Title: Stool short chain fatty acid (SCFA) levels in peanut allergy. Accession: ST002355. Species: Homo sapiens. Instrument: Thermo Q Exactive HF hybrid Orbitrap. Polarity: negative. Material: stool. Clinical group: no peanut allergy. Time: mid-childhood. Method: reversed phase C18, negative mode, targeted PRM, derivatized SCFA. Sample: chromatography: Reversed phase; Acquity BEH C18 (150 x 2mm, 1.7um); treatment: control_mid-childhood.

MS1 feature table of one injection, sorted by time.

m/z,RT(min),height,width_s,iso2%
490.128,6.92,9.1e3,2,-
195.093,6.92,7.7e3,3,-
310.998,6.92,2.2e4,5,-
196.947,6.92,1.9e4,5,-
345.183,6.92,1.8e4,5,-
313.029,6.92,1.6e4,5,-
308.916,6.92,1.5e4,135,-
200.919,6.92,1.3e4,5,-
229.108,6.92,1.2e4,44,-
213.532,6.92,1.1e4,1,-
369.906,6.92,9.8e3,4,-
258.103,6.93,2.2e4,5,-
323.030,6.93,1.8e4,5,-
356.032,6.93,1.6e4,3,-
468.897,6.93,1.1e4,6,-
275.094,6.93,1.8e4,5,-
244.985,6.93,1.5e4,7,-
408.009,6.93,1.0e4,5,-
246.936,6.93,8.9e3,7,-
234.761,6.94,2.3e4,6,-
312.996,6.94,1.3e4,6,-
174.914,6.94,8.0e3,12,-
234.912,6.95,1.9e4,24,-
252.997,6.95,1.2e4,38,-
157.871,6.95,1.2e4,3,-
343.867,6.95,1.2e4,67,-
273.919,6.95,1.1e4,66,-
185.043,6.95,7.9e3,4,-
198.079,6.95,7.7e3,42,-
245.053,6.95,2.1e4,4,-
211.092,6.95,2.0e4,4,-
235.861,6.95,1.2e4,3,-
194.988,6.95,8.6e3,2,-
174.887,6.95,1.7e4,72,-
333.899,6.95,1.6e4,67,-
399.920,6.95,1.2e4,67,-
226.927,6.95,1.2e4,49,-
282.950,6.95,1.1e4,33,-
222.911,6.95,1.1e4,67,-
190.888,6.95,1.0e4,29,-
195.060,6.95,8.4e3,4,-
162.982,6.95,8.3e3,2,-
160.892,6.95,8.0e3,20,-
314.993,6.95,7.5e3,2,-
420.983,6.96,1.8e4,4,-
352.996,6.96,1.5e4,4,-
322.905,6.96,1.3e4,5,-
214.163,6.96,1.3e4,2,-
327.204,6.96,1.2e4,3,-
196.921,6.96,1.0e4,5,-
308.959,6.96,7.0e3,3,-
172.097,6.97,1.1e4,67,-
433.872,6.97,1.1e4,2,-
306.050,6.97,1.1e4,3,-
325.862,6.97,9.9e3,3,-
159.893,6.97,9.0e3,3,-
298.888,6.97,7.4e3,8,-
286.912,6.97,6.6e3,17,-
181.917,6.97,4.8e3,11,-
216.937,6.97,8.8e3,66,-
163.941,6.97,7.9e3,7,-
211.097,6.97,6.9e3,7,-
156.924,6.97,6.5e3,15,-
174.915,6.97,4.6e3,2,-
276.060,6.98,2.2e4,5,-
224.921,6.98,1.3e4,34,-
235.990,6.98,1.0e4,4,-
157.871,6.98,8.6e3,3,-
156.066,6.98,7.4e3,66,-
218.321,6.98,7.3e3,2,-
427.859,6.98,6.1e3,65,-
161.893,6.98,5.9e3,5,-
257.103,6.98,5.5e3,38,-
230.900,6.98,6.9e3,14,-
377.844,6.98,5.5e3,11,-
180.930,6.98,4.5e3,2,-
226.997,6.98,1.3e4,66,-
199.899,6.98,1.1e4,66,-
174.996,6.98,8.7e3,5,-
309.870,6.98,8.3e3,66,-
297.080,6.98,7.6e3,15,-
489.871,6.98,6.2e3,2,-
183.913,6.98,5.9e3,17,-
188.100,6.98,5.5e3,9,-
190.904,6.98,5.1e3,5,-
289.886,6.98,5.0e3,2,-
295.882,6.98,4.5e3,2,-
324.943,6.98,4.2e3,10,-
196.946,6.99,1.5e4,34,-
279.955,6.99,1.0e4,66,-
188.907,6.99,8.3e3,15,-
316.906,6.99,7.0e3,14,-
286.970,6.99,4.9e3,5,-
179.034,6.99,4.8e3,4,-
375.844,6.99,4.8e3,20,-
342.948,6.99,4.2e3,4,-
181.947,6.99,8.1e3,10,-
356.888,6.99,5.0e3,2,-
240.903,6.99,4.9e3,4,-
237.907,6.99,4.0e3,1,-
191.931,7.00,5.0e3,1,-
164.035,7.00,4.9e3,11,-
154.898,7.00,5.8e3,14,-
318.875,7.00,5.1e3,9,-
442.129,7.00,5.0e3,2,-
267.887,7.00,4.7e3,12,-
268.907,7.00,4.7e3,3,-
193.932,7.01,6.9e3,65,-
232.932,7.01,1.2e4,67,-
384.082,7.01,1.1e4,3,-
213.160,7.01,8.6e3,1,-
207.878,7.01,4.9e3,59,-
334.881,7.01,4.1e3,20,-
314.851,7.02,4.5e3,3,-
352.071,7.02,4.5e3,2,-
172.929,7.02,4.2e3,10,-
389.892,7.02,3.7e3,3,-
226.899,7.02,3.7e3,7,-
379.090,7.02,3.7e3,2,-
430.087,7.02,2.4e4,3,-
309.880,7.02,9.4e3,63,-
202.918,7.02,6.5e3,17,-
154.932,7.02,4.1e3,6,-
213.055,7.03,1.9e4,3,-
295.080,7.03,5.8e3,29,-
283.954,7.03,4.2e3,3,-
180.813,7.03,3.8e3,8,-
258.039,7.03,3.8e3,3,-
225.915,7.03,6.3e3,64,-
323.901,7.03,5.4e3,64,-
172.936,7.03,4.6e3,21,-
180.923,7.04,7.3e3,43,-
191.931,7.04,4.3e3,2,-
224.913,7.04,4.2e3,17,-
267.046,7.04,4.0e3,3,-
187.941,7.04,8.3e3,66,-
157.086,7.04,4.3e3,19,-
228.903,7.05,8.9e3,65,-
327.921,7.05,7.3e3,15,-
248.891,7.06,5.0e3,8,-
209.833,7.06,4.4e3,12,-
261.893,7.06,4.2e3,20,-
393.850,7.06,3.7e3,4,-
384.049,7.06,7.2e3,2,-
365.889,7.06,5.3e3,7,-
191.107,7.06,4.1e3,20,-
174.001,7.07,5.3e3,64,-
295.882,7.07,4.6e3,3,-
270.056,7.07,2.0e4,3,-
310.068,7.07,9.0e3,2,-
409.077,7.07,5.3e3,3,-
438.874,7.07,4.0e3,9,-
240.911,7.08,9.8e3,49,-
307.856,7.08,6.9e3,41,-
235.991,7.08,7.9e3,3,-
174.997,7.08,6.6e3,3,-
391.897,7.08,3.7e3,3,-
442.149,7.09,4.7e3,2,-
166.014,7.09,4.5e3,8,-
388.127,7.09,3.9e3,1,-
384.082,7.10,1.4e4,3,-
181.937,7.10,6.3e3,15,-
222.983,7.10,5.2e3,63,-
387.115,7.10,3.9e3,5,-
231.124,7.10,3.7e3,2,-
428.071,7.10,1.2e4,3,-
180.929,7.10,5.7e3,16,-
301.934,7.10,4.5e3,20,-
352.071,7.11,1.0e4,3,-
278.922,7.11,6.6e3,26,-
295.882,7.11,4.8e3,12,-
379.090,7.11,6.6e3,3,-
314.079,7.11,3.8e3,3,-
342.825,7.11,3.7e3,14,-
321.943,7.12,6.1e3,65,-
222.899,7.12,5.2e3,35,-
268.907,7.12,3.8e3,10,-
287.045,7.12,9.6e3,3,-
267.046,7.12,5.3e3,3,-
194.988,7.12,4.4e3,2,-
191.930,7.12,4.2e3,6,-
364.878,7.12,3.7e3,6,-
378.088,7.12,7.5e3,2,-
166.926,7.12,7.3e3,18,-
237.908,7.12,4.0e3,12,-
159.869,7.12,3.7e3,10,-
154.973,7.13,1.8e4,19,-
205.839,7.13,1.2e4,63,-
235.990,7.13,9.6e3,7,-
174.996,7.13,7.0e3,7,-
181.016,7.13,5.7e3,9,-
241.039,7.13,5.2e3,2,-
196.943,7.13,3.8e3,6,-
186.887,7.13,3.8e3,10,-
192.890,7.13,3.8e3,2,-
266.079,7.13,5.2e3,4,-
444.891,7.13,3.9e3,3,-
265.890,7.14,1.2e4,67,-
173.118,7.14,4.9e3,37,-
276.922,7.14,4.0e3,8,-
274.960,7.14,3.8e3,18,-
479.117,7.15,6.3e3,2,-
350.097,7.15,3.9e3,2,-
488.829,7.15,6.6e3,65,-
242.875,7.15,3.9e3,3,-
319.984,7.16,3.7e3,12,-
325.901,7.16,1.1e4,66,-
236.104,7.16,6.1e3,52,-
171.831,7.16,4.0e3,7,-
332.932,7.16,3.8e3,23,-
155.931,7.17,4.0e3,2,-
390.902,7.17,3.9e3,3,-
393.850,7.17,3.9e3,6,-
462.879,7.18,4.4e3,11,-
324.943,7.18,3.7e3,4,-
387.115,7.19,3.9e3,10,-
198.966,7.19,5.0e3,15,-
191.930,7.19,4.1e3,8,-
172.929,7.20,4.0e3,3,-
311.834,7.21,4.1e3,8,-
364.878,7.21,4.0e3,6,-
294.035,7.21,3.9e3,2,-
352.077,7.21,1.1e4,3,-
235.990,7.22,8.8e3,3,-
370.887,7.22,7.5e3,65,-
338.063,7.22,4.6e3,3,-
249.030,7.23,5.2e3,21,-
154.932,7.23,4.2e3,14,-
219.931,7.24,4.2e3,6,-
343.894,7.24,4.2e3,12,-
298.943,7.24,4.1e3,6,-
356.831,7.24,8.0e3,66,-
239.129,7.24,4.5e3,19,-
210.950,7.24,3.7e3,3,-
304.918,7.25,7.0e3,14,-
291.865,7.25,5.3e3,20,-
258.038,7.25,4.1e3,12,-
248.891,7.25,4.9e3,23,-
191.931,7.26,4.3e3,6,-
207.984,7.27,4.6e3,33,-
389.892,7.27,4.3e3,3,-
322.893,7.27,4.0e3,13,-
222.906,7.27,3.9e3,16,-
408.051,7.27,6.9e3,3,-
287.913,7.27,3.9e3,5,-
242.875,7.28,4.4e3,4,-
240.903,7.28,4.1e3,14,-
236.912,7.28,3.8e3,3,-
243.124,7.29,7.6e3,17,-
325.907,7.29,4.1e3,13,-
166.014,7.29,4.0e3,11,-
158.892,7.29,5.0e3,22,-
319.984,7.29,3.9e3,5,-
299.096,7.30,1.0e4,25,-
157.871,7.30,8.1e3,13,-
214.145,7.30,1.1e4,3,-
235.992,7.30,6.0e3,3,-
248.909,7.30,3.9e3,4,-
182.064,7.31,8.8e3,3,-
200.919,7.31,8.5e3,65,-
238.083,7.31,6.2e3,3,-
430.929,7.31,4.9e3,63,-
443.094,7.31,4.2e3,2,-
296.058,7.31,4.0e3,2,-
155.931,7.31,3.9e3,7,-
340.886,7.31,3.9e3,11,-
449.216,7.31,8.7e3,4,-
151.039,7.31,7.2e3,18,-
356.888,7.31,4.2e3,23,-
300.068,7.31,4.1e3,5,-
213.113,7.31,3.7e3,2,-
294.985,7.31,3.7e3,19,-
198.922,7.32,1.4e4,67,-
343.122,7.32,8.7e3,23,-
372.998,7.32,6.7e3,4,-
187.014,7.32,5.3e3,41,-
169.050,7.32,4.0e3,13,-
370.027,7.32,4.0e3,2,-
377.844,7.32,3.9e3,6,-
316.888,7.32,3.7e3,2,-
363.978,7.32,2.1e4,4,-
382.076,7.32,1.3e4,3,-
364.056,7.32,1.1e4,4,-
368.004,7.32,1.1e4,4,-
402.053,7.32,8.0e3,4,-
384.014,7.32,6.4e3,3,-
224.913,7.32,3.9e3,4,-
396.142,7.32,3.8e3,2,-
365.975,7.33,1.5e4,3,-
179.046,7.33,1.1e4,3,-
356.110,7.33,7.0e3,3,-
365.889,7.33,6.2e3,10,-
314.851,7.33,5.9e3,60,-
229.144,7.33,5.3e3,29,-
369.999,7.33,4.7e3,3,-
367.972,7.33,4.4e3,2,-
285.927,7.33,4.3e3,7,-
300.919,7.33,3.9e3,5,-
276.922,7.33,3.8e3,3,-
374.907,7.33,2.0e4,137,-
411.001,7.33,1.6e4,4,-
312.084,7.33,1.5e4,3,-
235.049,7.33,1.3e4,4,-
366.964,7.33,1.2e4,4,-
234.761,7.33,1.1e4,6,-
374.006,7.33,7.2e3,4,-
400.972,7.33,6.3e3,3,-
369.861,7.33,5.1e3,25,-
236.759,7.33,4.5e3,5,-
390.944,7.33,3.9e3,3,-
390.902,7.33,3.8e3,5,-
162.912,7.33,3.7e3,3,-
478.988,7.34,2.1e4,4,-
232.764,7.34,1.7e4,6,-
329.143,7.34,1.5e4,15,-
310.157,7.34,1.3e4,3,-
364.046,7.34,1.0e4,3,-
293.039,7.34,7.0e3,2,-
294.110,7.34,7.0e3,3,-
342.948,7.34,4.9e3,17,-
357.975,7.34,4.7e3,2,-
324.882,7.34,4.6e3,63,-
273.135,7.34,3.9e3,2,-
230.766,7.34,1.6e4,6,-
277.877,7.34,9.8e3,68,-
309.857,7.34,8.2e3,12,-
305.056,7.34,8.2e3,4,-
191.046,7.34,6.9e3,4,-
215.092,7.34,5.1e3,30,-
159.869,7.34,4.8e3,2,-
181.917,7.34,4.8e3,13,-
375.844,7.34,4.7e3,4,-
194.988,7.34,4.4e3,12,-
390.892,7.34,4.2e3,4,-
298.018,7.35,9.4e3,2,-
286.970,7.35,4.9e3,53,-
191.930,7.35,4.5e3,6,-
327.127,7.35,3.9e3,8,-
320.886,7.35,3.8e3,16,-
241.914,7.35,5.2e3,55,-
166.014,7.35,5.1e3,22,-
254.906,7.35,4.6e3,61,-
246.028,7.35,3.9e3,2,-
374.037,7.36,2.0e4,3,-
365.970,7.36,4.0e3,2,-
342.825,7.36,3.7e3,2,-
212.098,7.36,3.7e3,8,-
246.965,7.37,8.4e3,65,-
323.040,7.37,7.7e3,2,-
408.066,7.37,7.2e3,2,-
195.060,7.37,5.6e3,13,-
391.897,7.37,3.7e3,3,-
157.086,7.37,4.8e3,3,-
158.892,7.37,4.0e3,14,-
280.919,7.37,3.7e3,5,-
219.931,7.37,3.7e3,5,-
255.822,7.38,3.9e3,8,-
387.115,7.38,3.7e3,6,-
267.887,7.38,5.0e3,17,-
191.931,7.39,4.3e3,7,-
327.085,7.39,4.0e3,2,-
443.094,7.40,1.0e4,2,-
364.132,7.40,4.0e3,2,-
385.874,7.40,3.9e3,5,-
234.934,7.40,5.0e3,44,-
316.875,7.40,3.9e3,7,-
154.932,7.41,4.3e3,31,-
239.129,7.41,4.1e3,8,-
163.039,7.41,4.0e3,28,-
332.932,7.41,4.0e3,18,-
332.121,7.42,4.8e3,3,-
362.173,7.42,8.1e3,2,-
157.872,7.42,6.6e3,4,-
359.140,7.42,5.4e3,3,-
159.869,7.42,4.2e3,2,-
215.868,7.42,1.4e4,64,-
180.813,7.42,4.6e3,3,-
235.991,7.43,9.1e3,4,-
174.997,7.43,7.4e3,4,-
408.010,7.43,5.8e3,2,-
340.022,7.43,1.0e4,3,-
401.886,7.43,5.5e3,63,-
340.886,7.43,4.0e3,11,-
438.106,7.44,1.8e4,3,-
387.876,7.44,4.8e3,62,-
267.047,7.44,4.1e3,23,-
244.888,7.44,3.8e3,10,-
302.899,7.44,1.1e4,67,-
293.126,7.44,8.4e3,3,-
181.016,7.44,5.2e3,5,-
395.962,7.44,3.8e3,5,-
407.119,7.45,6.1e3,3,-
368.890,7.45,1.2e4,67,-
264.909,7.46,3.7e3,7,-
178.025,7.48,1.3e4,3,-
325.098,7.48,7.6e3,3,-
191.930,7.48,4.3e3,7,-
265.911,7.49,2.2e4,66,-
174.996,7.49,7.1e3,8,-
439.091,7.49,6.6e3,2,-
